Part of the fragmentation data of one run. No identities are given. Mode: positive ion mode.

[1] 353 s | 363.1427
very strong: 363.1418
medium: 347.1497; 346.1693; 345.1699; 299.1630; 299.1273; 119.0856; 111.0441; 83.0495
weak: 345.1332; 317.1700; 301.1429; 285.1487; 271.1688; 271.1325; 257.1540; 257.1179; 253.1228; 243.1378; 239.1430; 229.1227; 215.1085; 213.1286; 171.1171; 159.1174; 157.1015; 135.0810; 109.0649

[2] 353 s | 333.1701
very strong: 333.1688
strong: 315.1588; 287.1642
medium: 316.1566; 315.1229; 297.1477; 287.1280; 269.1536; 241.1233; 227.1067; 213.1269; 209.1328; 199.1119; 187.1115; 183.1168; 171.1167; 161.0962; 157.1013; 145.1013; 131.0855; 123.0805; 119.0857; 107.0854; 105.0699; 95.0856; 93.0698; 83.0493; 81.0700

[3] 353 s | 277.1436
very strong: 277.1426
strong: 260.1296; 259.1308; 231.1381; 145.1012
medium: 259.0970; 246.1134; 232.1353; 217.1213; 217.0869; 213.9227; 213.1274; 203.1064; 199.1116; 189.1276; 189.0916; 185.1331; 185.0959; 171.1169; 161.0960; 159.1171; 157.1016; 143.0857; 138.0913; 131.0854; 119.0857; 105.0702; 93.0700

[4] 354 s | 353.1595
very strong: 353.1574
strong: 337.1644; 335.1485; 319.1535; 291.1583; 289.1427; 273.1480; 163.1329; 138.0912; 101.0597
medium: 337.1270; 336.1467; 317.1379; 307.1544; 301.1427; 271.1328; 257.1173; 247.1328; 243.1379; 229.1224; 203.1066; 187.1116; 159.1168; 157.1010; 145.1013; 135.0804; 109.0648; 99.0441

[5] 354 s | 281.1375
very strong: 281.1369
strong: 265.1432; 264.1600; 263.1277; 235.1334; 217.1228; 203.1068; 190.1227; 175.1121; 161.0960; 119.0856
medium: 264.1281; 250.1086; 245.1180; 231.1018; 221.1164; 189.1275; 189.0912; 175.0756; 147.0803; 143.0860; 135.0802; 133.1015; 123.0805; 121.1011; 109.0648; 107.0856; 105.0700

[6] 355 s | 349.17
very strong: 331.1538; 285.1484
strong: 333.1707; 333.1321; 332.1534; 313.1428; 303.1587; 289.1439; 271.1326; 257.1540; 243.1380; 229.1229; 225.1273; 215.1074; 211.1125; 201.0908; 199.1115; 197.1321; 187.1116; 185.1328; 185.0958; 173.0959; 169.1013; 159.1166; 157.1010; 145.1014; 135.0803; 109.0649

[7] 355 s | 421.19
very strong: 421.1858
medium: 405.1494; 404.1730; 403.1776; 403.1364; 387.1396; 386.1653; 385.1646; 359.1485; 357.1706; 297.1479; 269.1533; 267.1378; 255.1375; 227.1073; 215.1069; 213.0911; 199.1118; 183.1166; 173.0961; 161.0966; 159.0802; 157.1013; 145.1008; 135.0803; 109.0649; 107.0855; 95.0493

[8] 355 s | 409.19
very strong: 409.1844
strong: 393.1502; 377.1680; 375.1862; 375.1400; 347.1486; 345.1393; 329.1377; 285.1481
medium: 392.1780; 391.1779; 373.1651; 357.1674; 357.1344; 331.1540; 329.1750; 317.1394; 311.1635; 301.1435; 287.1278; 271.1324; 269.1178; 255.1383; 215.1080; 185.1316; 173.0960; 157.1014; 123.0799

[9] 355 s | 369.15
very strong: 369.1511; 353.1596; 335.1486
strong: 351.1439; 317.1384; 307.1532; 293.1384; 289.1427; 287.1275; 275.1275; 271.1328; 261.1473; 259.1325; 245.1174; 243.1379; 229.1221; 203.1075; 201.1278; 187.1113; 173.0960; 163.1327; 159.1167; 157.1015; 145.1006; 107.0704; 83.0494
medium: 257.1171; 231.1381

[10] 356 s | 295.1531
very strong: 295.1520
strong: 278.1397; 277.1428; 264.1225; 250.1448; 231.1378; 218.1175; 217.1225; 203.1068; 87.0441
medium: 259.1324; 246.1118; 217.0867; 189.1274; 187.1119; 175.1119; 175.0755; 173.0960; 169.0869; 161.0961; 159.1168; 147.0804; 145.1013; 119.0854; 109.0649; 107.0856; 105.0698; 83.0493

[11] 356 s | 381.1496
very strong: 381.1520
strong: 365.1597; 347.1491; 301.1430
medium: 363.1868; 363.1402; 347.1858; 345.1705; 335.1490; 329.1377; 319.1534; 317.1378; 303.1229; 273.1485; 271.1332; 257.1541; 257.1169; 243.1379; 241.1227; 229.1225; 215.1073; 213.1280; 211.1127; 177.0921; 157.1012; 133.1014; 119.0855; 109.0649

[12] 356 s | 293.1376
very strong: 293.1365
strong: 101.0598
medium: 276.1567; 276.1270; 275.1276; 262.1080; 248.1272; 247.1333; 233.1155; 229.1224; 215.1071; 201.1279; 189.0908; 187.1116; 173.0963; 163.0757; 159.1170; 159.0805; 145.1011; 135.0801; 131.0856; 123.0806; 119.0857; 113.0596; 109.0647; 105.0702; 95.0493; 93.0699

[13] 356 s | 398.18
very strong: 363.1435
strong: 381.1988; 381.1525; 363.1817; 349.1284; 345.1688; 345.1343; 335.1487; 331.1173; 321.1329; 317.1748; 317.1378; 303.1584; 303.1223; 299.1267; 289.1430; 285.1118; 275.1275; 271.1327; 257.1176; 243.1390; 229.1221; 215.1068; 189.0909; 173.0958; 119.0856; 111.0444; 83.0494

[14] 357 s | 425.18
very strong: 425.1805; 391.1797; 373.1642; 345.1701
strong: 409.1867; 409.1389; 391.1372; 390.1588; 363.1815; 363.1416; 347.1476; 345.1331; 327.1589; 301.1434; 299.1637; 285.1480; 241.1234; 229.1220; 203.1073; 199.1114; 157.1011; 120.0807; 119.0855; 109.0651; 107.0852; 97.0647; 95.0491; 83.0495

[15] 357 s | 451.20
very strong: 451.2033
medium: 447.3463; 435.1653; 417.1523; 415.1765; 399.1815; 389.1527; 387.1804; 371.1859; 371.1490; 327.1586; 313.1440; 295.1328; 241.1225; 227.1068; 189.0913; 177.0912; 161.0961; 147.0804; 135.0804; 133.1014; 131.0855; 123.0807; 119.0857; 111.0441; 109.0649; 107.0856; 95.0492

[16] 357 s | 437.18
very strong: 437.1806
medium: 421.1948; 420.1721; 419.1690; 403.1783; 402.1619; 401.1602; 385.1676; 375.1843; 375.1401; 373.1663; 357.1698; 343.1553; 339.1602; 313.1437; 297.1495; 255.1384; 253.1233; 241.1232; 199.1116; 183.1171; 161.0965; 135.0804; 119.0858; 111.0444; 109.0651; 95.0493; 89.0599

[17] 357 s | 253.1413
very strong: 253.1424; 235.1327
strong: 217.1230; 207.1381; 193.1225; 193.0858; 175.1118; 133.1010; 119.0857
medium: 222.1130; 221.0806; 207.1013; 189.1271; 179.1075; 177.0909; 175.0755; 165.0907; 161.0965; 151.0758; 147.1168; 147.0807; 135.0806; 123.0806; 109.0651; 107.0855; 105.0698; 97.0651; 93.0701

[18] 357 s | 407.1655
very strong: 407.1678
medium: 391.1787; 390.1582; 389.1575; 373.1691; 373.1204; 371.1482; 345.1696; 343.1545; 329.1391; 327.1587; 297.1482; 285.1484; 283.1323; 241.1214; 189.0916; 173.0963; 159.0804; 145.1014; 135.0803; 121.0649; 119.0859; 109.0648
weak: 347.1500; 255.1376; 227.1066; 199.1118; 133.1011

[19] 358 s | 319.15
very strong: 319.1532
strong: 301.1437; 273.1487
medium: 302.1753; 302.1409; 274.1475; 259.1331; 255.1389; 243.1219; 241.1219; 231.1378; 213.1280; 199.1119; 187.1119; 185.1327; 173.1325; 173.0961; 171.1164; 170.0815; 161.0961; 159.1168; 157.1013; 145.1014; 135.0807; 128.0707; 119.0856; 109.0650; 107.0856

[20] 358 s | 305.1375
very strong: 305.1364
medium: 288.1607; 288.1252; 287.1642; 287.1274; 261.1249; 259.1319; 245.1174; 241.1226; 231.1368; 213.1271; 199.1120; 185.0962; 171.1168; 159.1168; 159.0810; 157.1014; 145.1012; 143.0855; 119.0854; 109.0648; 107.0855; 105.0699
weak: 189.0909; 187.1117; 185.1323; 163.0753; 95.0492

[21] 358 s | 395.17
very strong: 395.1681
strong: 379.1791; 378.1575; 377.1585; 361.1650; 361.1270; 343.1543; 333.1688; 331.1541; 315.1582; 271.1328
medium: 379.1304; 359.1483; 333.1322; 299.1275; 297.1476; 285.1479; 269.1534; 257.1187; 255.1375; 243.1369; 229.1227; 189.0910; 171.1173; 161.0956; 157.1012; 109.0651; 107.0855

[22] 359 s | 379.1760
very strong: 379.1742
medium: 363.1850; 363.1411; 362.1644; 361.1651; 361.1255; 348.1069; 345.1683; 345.1332; 343.1542; 334.1674; 317.1743; 317.1371; 315.1585; 299.1627; 297.1478; 269.1540; 255.1381; 241.1228; 229.1223; 227.1430; 227.1075; 213.1277; 199.1114; 187.1118; 185.0960; 157.1012; 145.1015

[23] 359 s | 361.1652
very strong: 361.1636
medium: 344.1526; 343.1536; 315.1582; 297.1484; 295.1160; 135.0802; 121.0649; 109.0648
weak: 321.1313; 301.1427; 269.1527; 255.1384; 241.1221; 209.1323; 189.0908; 175.0756; 161.0964; 159.0802; 157.1012; 149.0962; 147.0803; 145.1008; 143.0856; 131.0854; 119.0855; 97.0648; 95.0492

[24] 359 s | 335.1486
very strong: 335.1471
medium: 319.1540; 318.1730; 318.1373; 317.1749; 317.1381; 303.1331; 299.1280; 289.1428; 271.1332; 271.1060; 257.1168; 243.1381; 229.1216; 215.1066; 201.1275; 187.1112; 185.1322; 183.1172; 173.0966; 171.1170; 159.1169; 157.1013; 145.1009; 131.0852; 119.0856; 109.0646; 107.0855

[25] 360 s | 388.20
very strong: 371.1465; 353.1642
strong: 343.1549; 335.1498; 321.1304; 307.1541; 293.1390; 289.1431; 275.1273; 257.1169; 255.1385; 247.1321; 229.1227; 215.1068; 213.1459; 211.1123; 191.1064; 187.1118; 173.0962; 157.1014; 149.0599; 123.0805; 119.0856; 111.0442; 109.0648; 107.0858; 105.0701; 95.0856

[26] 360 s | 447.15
very strong: 447.1548
medium: 135.0805; 121.1011; 111.0441; 107.0857; 105.0701; 95.0492
weak: 299.1281; 205.0866; 203.1071; 191.1074; 189.0915; 177.0916; 169.1016; 161.0960; 159.0808; 157.1018; 153.0550; 147.0807; 133.1014; 123.0806; 119.0856; 113.0594; 109.0648; 101.0599; 95.0858; 93.0700; 83.0494

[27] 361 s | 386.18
very strong: 351.1437
strong: 369.1578; 352.1484; 351.1813; 337.1252; 333.1703; 333.1330; 323.1491; 309.1338; 305.1379; 291.1223; 273.1124; 259.1315; 245.1172; 231.1377; 231.1016; 217.1222; 215.1070; 213.0922; 203.1071; 189.0911; 187.1120; 181.0866; 175.1118; 95.0858; 95.0489; 93.0701; 83.0495

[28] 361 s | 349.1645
very strong: 349.1635
medium: 333.1699; 333.1331; 332.1537; 331.1540; 315.1588; 313.1432; 303.1588; 289.1443; 285.1481; 271.1323; 257.1550; 243.1382; 229.1225; 225.1281; 189.0912; 173.0963; 171.1164; 159.1176; 157.1014; 145.1010; 133.1012; 123.0807; 119.0856; 109.0649; 107.0857; 95.0493; 81.0700

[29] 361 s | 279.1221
very strong: 279.1210
strong: 261.1476; 176.1064; 145.1016
medium: 262.1101; 261.1119; 243.1377; 234.1118; 233.1529; 233.1171; 219.1382; 219.1016; 217.1228; 205.1228; 201.1274; 201.0913; 191.1064; 187.1118; 177.0910; 175.1123; 173.0963; 159.1170; 159.0805; 133.1012; 131.0857; 119.0857; 107.0858; 105.0701

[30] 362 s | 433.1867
very strong: 433.1926
medium: 416.1752; 415.1765; 369.1708; 145.1014; 131.0856; 125.0599; 121.0650; 107.0856; 105.0701; 93.0701; 83.0493
weak: 417.1521; 327.1583; 309.1486; 295.1339; 283.1329; 177.0911; 171.1169; 157.1010; 155.0703; 147.0804; 133.1012; 113.0599; 109.0648; 95.0857; 95.0495; 81.0702

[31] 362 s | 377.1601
very strong: 377.1580
medium: 361.1663; 360.1445; 359.1484; 331.1545; 315.1593; 313.1427
weak: 359.1872; 343.1531; 341.1383; 285.1485; 271.1330; 269.1531; 253.1225; 229.1223; 215.1071; 211.1125; 199.1121; 183.1163; 173.0965; 157.1014; 145.1012; 133.1013; 111.0441; 109.0647; 107.0856; 105.0701; 83.0495

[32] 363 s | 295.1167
very strong: 295.1151
strong: 277.1432; 203.1070; 175.1118
medium: 278.1401; 264.1240; 250.1432; 235.0955; 231.1380; 217.1224; 217.0868; 189.1273; 189.0912; 179.1067; 177.0905; 175.0754; 173.0962; 171.1169; 161.0966; 159.1170; 157.1014; 147.1171; 145.1013; 138.0913; 133.1012; 121.0647; 109.0649; 93.0702

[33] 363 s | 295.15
very strong: 295.1520
strong: 278.1399; 277.1436; 203.1064; 175.1122; 161.0966; 119.0858
medium: 259.1324; 250.1428; 249.1488; 249.1116; 235.0964; 231.1382; 231.1021; 217.1219; 191.1072; 189.0919; 179.1068; 159.0810; 157.1014; 145.1013; 138.0916; 137.0964; 133.1016; 123.0807; 121.0650; 107.0859; 105.0699

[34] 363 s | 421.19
very strong: 421.1909
medium: 405.1942; 405.1453; 404.1750; 403.1777; 390.1568; 387.1871; 387.1439; 359.1866; 359.1486; 357.1705; 343.1552; 341.1758; 311.1645; 297.1476; 269.1530; 255.1376; 241.1221; 237.1279; 185.0966; 175.0754; 157.1017; 145.1016; 133.1015; 119.0859; 109.0649; 107.0858; 95.0495

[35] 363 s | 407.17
very strong: 407.1688
medium: 391.1793; 389.1570; 376.1401; 375.1430; 373.1653; 371.1457; 345.1697; 343.1539; 327.1599; 299.1640; 283.1324; 255.1383; 157.1017; 119.0858; 109.0650
weak: 390.1590; 361.1660; 329.1386; 315.1594; 301.1436; 215.1070; 211.1121; 173.0963; 145.1012; 135.0802; 95.0857; 81.0703

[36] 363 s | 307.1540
very strong: 307.1524
medium: 290.1416; 289.1802; 289.1432; 289.1080; 276.1228; 261.1487; 247.1318; 243.1380; 229.1228; 215.1088; 203.1066; 201.1267; 201.0913; 187.1113; 173.0955; 159.1170; 157.1014; 152.0705; 145.1015; 135.0805; 133.1013; 131.0857; 119.0858; 109.0650; 107.0856; 105.0701; 93.0701

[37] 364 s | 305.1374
very strong: 305.1363
medium: 288.1614; 287.1640; 287.1278; 261.1233; 259.1323; 245.1181; 217.1230; 213.1280; 199.1121; 185.0960; 171.1174; 163.0752; 157.1015; 145.1009; 143.0858; 135.0806; 119.0859; 107.0855
weak: 260.1304; 259.1696; 241.1223; 231.1379; 203.1066; 185.1323; 173.1326; 159.1168; 123.0807

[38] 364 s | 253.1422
very strong: 253.1421; 235.1330; 207.1381
strong: 217.1226; 193.1222
medium: 236.1350; 208.1419; 207.1018; 193.0857; 189.1277; 175.1121; 161.0964; 151.1122; 151.0756; 149.0969; 147.1168; 147.0807; 133.1010; 123.0804; 121.1012; 119.0856; 109.0649; 107.0857; 105.0697; 97.0648; 95.0857; 93.0700; 83.0492

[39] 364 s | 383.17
very strong: 349.1652; 303.1584
strong: 383.1722; 367.1789; 367.1332; 349.1278; 331.1538; 321.1653; 321.1331; 289.1434; 287.1273; 285.1484; 271.1324; 259.1328; 245.1175; 231.1371; 229.1224; 217.1227; 215.1085; 163.1334; 133.1013; 127.0390; 123.0806; 119.0857; 117.0910; 111.0442; 109.0648; 99.0442

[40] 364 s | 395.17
very strong: 395.1681
strong: 379.1761; 377.1594; 361.1653; 343.1548; 333.1696; 315.1581
medium: 379.1364; 361.1273; 359.1499; 331.1542; 317.1389; 301.1427; 299.1277; 297.1479; 285.1481; 271.1327; 257.1180; 255.1375; 241.1222; 215.1073; 199.1119; 183.1168; 173.0964; 159.0806; 157.1015; 119.0856; 109.0648

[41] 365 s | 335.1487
very strong: 335.1471
medium: 319.1545; 318.1717; 318.1395; 317.1752; 317.1383; 299.1269; 289.1434; 273.1488; 271.1329; 257.1180; 243.1385; 229.1221; 215.1073; 211.1125; 201.1274; 187.1121; 183.1168; 173.0965; 171.1170; 157.1015; 145.1014; 143.0858; 133.1012; 131.0853; 119.0855; 109.0649; 107.0857

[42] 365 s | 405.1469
very strong: 405.1521
medium: 389.1595; 387.1378; 95.0855
weak: 388.1813; 387.1822; 369.1719; 361.1628; 359.1483; 343.1523; 341.1747; 313.1433; 189.0920; 173.0963; 171.1172; 163.0759; 161.0963; 159.0811; 143.0857; 135.0807; 133.1014; 131.0857; 123.0805; 121.1013; 119.0856; 111.0441; 95.0494; 81.0701

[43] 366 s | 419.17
very strong: 419.1680
medium: 401.1582
weak: 403.1756; 402.1569; 387.1415; 385.1631; 357.1690; 355.1534; 229.0863; 219.1016; 183.1172; 175.0755; 173.0963; 167.0702; 163.0754; 157.1010; 155.0704; 147.0800; 135.0804; 125.0595; 119.0856; 109.1010; 109.0644; 107.0854; 95.0854; 95.0490; 93.0698; 83.0492

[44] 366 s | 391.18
very strong: 149.0235
strong: 391.1742
medium: 373.1650; 167.0338; 150.0269
weak: 375.1436; 374.1600; 360.1441; 345.1704; 331.1541; 329.1742; 327.1591; 313.1432; 267.1375; 241.1226; 177.0911; 173.0968; 161.0963; 159.1172; 135.0806; 121.0650; 119.0857; 109.0649; 107.0859; 105.0699; 95.0857; 95.0490; 83.0493

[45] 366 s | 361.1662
very strong: 361.1636
medium: 343.1545; 321.1324; 315.1586; 301.1425; 297.1480; 255.1380; 228.0652; 202.1225; 199.1115; 119.0855
weak: 344.1533; 325.1426; 316.1604; 295.1163; 269.1531; 241.1221; 171.1168; 157.1016; 147.0801; 123.0805; 111.0442; 109.0650; 107.0855; 105.0700; 95.0856; 95.0491; 93.0701

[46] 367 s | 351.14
very strong: 351.1419
strong: 335.1487
medium: 334.1691; 333.1702; 333.1326; 320.1500; 317.1380; 315.1579; 305.1374; 289.1436; 287.1641; 287.1280; 271.1328; 269.1536; 245.1539; 245.1171; 243.1380; 229.1228; 227.1070; 217.1222; 203.1063; 199.1118; 185.1330; 171.1173; 161.0963; 157.1017; 119.0855; 107.0856

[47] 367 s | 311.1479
very strong: 311.1512; 115.0754; 101.0598
strong: 295.1541; 293.1389; 277.1431; 275.1278; 247.1324; 233.1170; 205.1229; 177.0909; 161.0964; 121.1015; 102.0629; 97.0650
medium: 277.1070; 265.1429; 219.1023; 191.1072; 187.1118; 173.0961; 159.1169; 145.1014; 123.0807; 119.0855; 107.0856; 105.0700; 95.0856

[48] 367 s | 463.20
very strong: 463.2014
medium: 447.3473; 429.1488; 399.1798; 339.1571; 279.1373; 269.1154; 267.1385; 241.1233; 199.1121; 189.0912; 177.0912; 173.0959; 157.1014; 151.0762; 145.1012; 135.0806; 133.0650; 121.0649; 119.0857; 109.0649; 105.0700; 99.0441; 95.0855; 95.0492; 93.0702; 87.0441; 81.0700

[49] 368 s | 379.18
very strong: 379.1747
strong: 361.1653
medium: 363.1853; 363.1404; 362.1627; 345.1675; 345.1389; 343.1548; 333.1698; 317.1747; 317.1378; 315.1588; 301.1433; 299.1640; 297.1480; 283.1332; 273.1487; 269.1547; 255.1376; 241.1231; 229.1239; 227.1078; 215.1074; 213.1273; 185.0960; 175.0757; 171.1164; 159.1172

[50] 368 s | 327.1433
very strong: 311.1493; 293.1384
strong: 327.1427; 309.1300; 279.1223; 275.1280; 265.1433; 251.1269; 247.1325; 233.1172; 219.1373; 205.1223; 203.1069; 189.0909; 161.0967; 145.1013; 133.1013; 119.0857; 83.0496
medium: 215.1068; 187.1118; 175.1118; 165.0911; 159.1167; 135.0804; 109.0649; 107.0855; 95.0856

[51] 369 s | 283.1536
very strong: 251.1280; 205.1226
strong: 283.1525; 265.1422; 233.1178; 223.1324; 221.1180; 219.1383; 205.0861; 191.1070; 177.0916; 163.0758; 161.0967; 159.1170; 149.0963; 145.1016; 139.0753; 135.0807; 121.1016; 119.0857; 107.0853; 93.0702
medium: 252.1270; 251.0905; 247.1317; 187.1113; 121.0652; 105.0698

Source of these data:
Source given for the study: environmental samples
Mass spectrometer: Q Exactive
Preparation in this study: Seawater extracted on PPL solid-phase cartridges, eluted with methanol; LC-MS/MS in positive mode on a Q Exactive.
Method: positive mode
Material: seawater dissolved organic matter
Extract: PPL solid-phase extraction
Project: Marine DOM Hawaii K-Bay Survey
Keywords: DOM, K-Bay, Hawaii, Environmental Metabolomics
